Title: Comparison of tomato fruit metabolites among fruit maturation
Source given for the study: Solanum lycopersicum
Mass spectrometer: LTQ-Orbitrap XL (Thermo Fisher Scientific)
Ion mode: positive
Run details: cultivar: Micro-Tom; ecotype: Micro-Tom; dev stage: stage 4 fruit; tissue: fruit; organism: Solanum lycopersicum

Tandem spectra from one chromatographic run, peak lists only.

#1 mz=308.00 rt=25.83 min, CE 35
top	289.69
mid	104.93 248.73
low	166.21 261.92

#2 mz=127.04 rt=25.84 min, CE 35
top	126.57
low	127.49

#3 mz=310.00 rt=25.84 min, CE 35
top	291.72
mid	281.29 289.96
low	249.85 250.93 251.92 273.78 297.36

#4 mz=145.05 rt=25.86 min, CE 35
top	144.58

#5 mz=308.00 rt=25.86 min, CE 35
top	289.71
mid	265.99 279.82
low	261.93 271.17

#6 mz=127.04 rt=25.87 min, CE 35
top	126.51

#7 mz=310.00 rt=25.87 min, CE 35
top	291.75
high	292.70
low	166.93 246.21 253.98 262.71

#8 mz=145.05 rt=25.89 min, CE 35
top	125.98

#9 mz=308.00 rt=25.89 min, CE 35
top	290.75
mid	224.79 272.28 281.81 288.04 298.71
low	245.87 248.78 254.86 261.80 279.85 283.75

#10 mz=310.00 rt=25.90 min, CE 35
top	291.73 292.79
high	250.75 273.88
mid	267.72 274.74
low	139.84 206.82 220.13 289.74

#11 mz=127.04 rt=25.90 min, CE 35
top	88.91
high	89.99 114.98

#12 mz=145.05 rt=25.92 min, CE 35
top	144.56

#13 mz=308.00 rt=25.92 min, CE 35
top	289.75
high	290.78
mid	265.83 272.82 287.78
low	114.13 245.89 247.77 266.72 285.03

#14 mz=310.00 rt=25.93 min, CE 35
top	291.75
mid	286.25 292.71
low	249.98 267.32 275.12 300.33

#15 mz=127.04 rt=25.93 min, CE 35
top	126.50
low	127.51

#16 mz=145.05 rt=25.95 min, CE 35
top	144.62

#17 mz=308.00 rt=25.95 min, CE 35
top	290.71
high	262.92
mid	123.02 231.12 265.75 276.98 281.06 287.95
low	233.74 249.93 254.92 270.73 279.76 291.69

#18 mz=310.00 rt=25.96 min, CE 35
top	263.76 292.78
high	281.72 306.85
mid	183.79 282.95 289.09
low	283.74

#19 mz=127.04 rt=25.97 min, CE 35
top	126.64
low	127.47

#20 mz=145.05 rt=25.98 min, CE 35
top	144.53

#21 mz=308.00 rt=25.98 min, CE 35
top	289.71
high	279.87
mid	295.36 298.80
low	209.86 229.84 247.73 254.07 277.92

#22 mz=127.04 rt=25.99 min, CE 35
top	114.87

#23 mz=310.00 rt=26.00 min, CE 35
top	292.74
high	234.93 274.71
mid	250.97 265.89 269.28
low	245.79

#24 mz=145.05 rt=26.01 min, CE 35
top	144.52

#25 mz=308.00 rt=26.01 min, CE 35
top	290.70
mid	272.73 299.20
low	265.01 266.90 305.75

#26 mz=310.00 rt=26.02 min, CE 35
top	268.95 300.32
high	263.84
mid	233.76 281.75

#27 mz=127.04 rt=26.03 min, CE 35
top	126.63

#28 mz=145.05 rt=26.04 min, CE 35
top	144.50

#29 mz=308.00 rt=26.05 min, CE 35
top	289.80
mid	272.83 287.84
low	114.94 195.78 246.77 247.76 249.77 261.79 272.22

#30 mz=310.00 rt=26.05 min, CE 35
top	235.89 249.78 282.92
high	183.92

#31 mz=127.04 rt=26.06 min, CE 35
top	126.49

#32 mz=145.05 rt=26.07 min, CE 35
top	144.69

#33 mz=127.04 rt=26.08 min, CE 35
top	126.62

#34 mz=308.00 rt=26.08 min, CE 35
top	290.72
high	289.12 289.90 295.25
mid	248.82 249.84
low	253.77 287.68

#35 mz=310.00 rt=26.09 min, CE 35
top	292.77
high	281.70
mid	182.79 273.73 292.12
low	207.82 235.77

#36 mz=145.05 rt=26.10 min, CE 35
top	144.66

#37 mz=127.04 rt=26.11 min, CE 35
top	126.51
low	127.49

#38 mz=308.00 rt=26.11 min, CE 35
top	291.80
mid	273.04 278.95

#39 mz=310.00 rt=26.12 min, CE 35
top	300.74
high	249.74
mid	267.86 274.71 280.01

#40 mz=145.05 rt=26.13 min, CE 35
top	144.55

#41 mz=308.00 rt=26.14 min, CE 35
top	289.69
mid	244.72 279.79
low	181.99

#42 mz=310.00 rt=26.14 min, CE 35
top	138.96
high	274.71 278.70

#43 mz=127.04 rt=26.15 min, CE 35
top	126.49

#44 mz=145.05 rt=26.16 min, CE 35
top	144.70

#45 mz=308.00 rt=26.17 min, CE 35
top	290.76
high	289.74
low	234.89 270.11 271.71 278.24 281.69

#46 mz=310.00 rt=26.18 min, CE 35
top	292.03
high	291.26 308.10
mid	165.86 235.73 251.97 274.78
low	237.87 250.80 268.88 292.76 295.10

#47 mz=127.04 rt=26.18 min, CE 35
top	126.63

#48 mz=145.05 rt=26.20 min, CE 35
top	144.56

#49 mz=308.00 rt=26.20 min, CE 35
top	289.82
mid	279.73 280.69
low	271.75

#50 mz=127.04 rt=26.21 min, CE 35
top	126.52

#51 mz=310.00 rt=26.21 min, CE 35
top	211.85 251.29
high	167.13 264.81 274.80 289.92

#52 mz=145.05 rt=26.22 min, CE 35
top	144.53

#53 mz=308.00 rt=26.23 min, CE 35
top	290.76
high	289.70
mid	272.74 281.77 289.01
low	234.95

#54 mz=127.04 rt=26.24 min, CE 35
top	116.08

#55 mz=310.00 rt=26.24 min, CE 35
top	292.73
high	263.78 268.28 281.87
mid	211.77 250.77 252.90 288.93

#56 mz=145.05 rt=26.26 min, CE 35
top	144.67

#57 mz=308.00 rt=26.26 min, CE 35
top	289.76
high	272.78
mid	248.90 298.79
low	234.85 242.75 271.94 279.79 287.80

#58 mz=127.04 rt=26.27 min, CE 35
top	126.57

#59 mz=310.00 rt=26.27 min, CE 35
top	292.91
high	250.23 264.70
mid	267.71 273.27 281.87
low	268.76 274.79

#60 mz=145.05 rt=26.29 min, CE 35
top	144.54

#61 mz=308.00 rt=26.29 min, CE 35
top	248.73 271.82 280.16 305.74
high	168.81
mid	194.86

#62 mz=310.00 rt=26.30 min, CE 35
top	292.75
mid	180.80 255.77 267.72 281.79 282.87
low	138.18 221.77 249.95 250.87

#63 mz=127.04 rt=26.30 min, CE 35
top	126.52
low	127.52

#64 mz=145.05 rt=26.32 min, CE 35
top	144.55

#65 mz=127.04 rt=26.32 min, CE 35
top	124.86

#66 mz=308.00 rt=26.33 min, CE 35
top	289.84
high	290.73 298.78
low	156.82 244.89 263.84 271.96

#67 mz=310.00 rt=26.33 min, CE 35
top	292.13
high	291.33 300.87
mid	273.76 292.82
low	174.00 207.88 216.08 268.82

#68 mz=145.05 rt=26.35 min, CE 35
top	144.53

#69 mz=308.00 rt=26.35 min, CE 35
top	289.75
high	290.71
mid	271.86
low	234.98

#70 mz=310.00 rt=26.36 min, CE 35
top	291.78
mid	279.81 281.74
low	213.84

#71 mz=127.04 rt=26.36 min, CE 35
top	126.63
low	127.52

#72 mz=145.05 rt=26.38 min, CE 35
top	99.13

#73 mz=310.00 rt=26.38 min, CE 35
top	263.71
high	251.97 282.70
mid	209.84
low	220.22

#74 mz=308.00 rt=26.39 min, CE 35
top	290.70
high	279.72
low	230.09 248.74

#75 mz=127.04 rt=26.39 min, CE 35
top	126.52

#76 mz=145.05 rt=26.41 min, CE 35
top	144.55
low	145.54

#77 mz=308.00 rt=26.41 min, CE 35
top	289.76
high	290.74
mid	270.93
low	261.81 265.76 271.92 277.86 280.74

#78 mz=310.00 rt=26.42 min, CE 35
top	291.78
high	292.71
low	225.98 251.82 281.85 288.76

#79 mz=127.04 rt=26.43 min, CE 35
top	126.53
low	127.49

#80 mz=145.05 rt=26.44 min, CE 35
top	144.66

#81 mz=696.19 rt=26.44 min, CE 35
top	678.32
high	677.65
low	516.33 660.56

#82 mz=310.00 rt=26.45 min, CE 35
top	291.70
low	263.22 263.83 268.75 289.13

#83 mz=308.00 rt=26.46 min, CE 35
top	289.73 290.70
high	266.31
mid	287.74 288.69
low	154.81 265.08

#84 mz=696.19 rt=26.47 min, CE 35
top	678.17
low	516.38 677.24

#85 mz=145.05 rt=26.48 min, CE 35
top	135.11

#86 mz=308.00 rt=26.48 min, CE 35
top	289.77
mid	170.87 172.94 233.97 246.77
low	124.93 194.77 227.03 261.28 261.90

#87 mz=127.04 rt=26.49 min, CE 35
top	126.65

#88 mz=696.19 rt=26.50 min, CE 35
top	678.23
mid	677.30
low	498.63

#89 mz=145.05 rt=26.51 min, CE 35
top	144.52
low	145.52

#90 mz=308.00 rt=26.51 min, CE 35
top	272.29
high	233.77 235.01 277.80
mid	142.83 231.77 263.74 275.29 279.80 280.88
low	181.83

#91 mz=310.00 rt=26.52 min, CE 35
top	291.71
mid	267.05 292.77
low	206.03 252.08 264.75
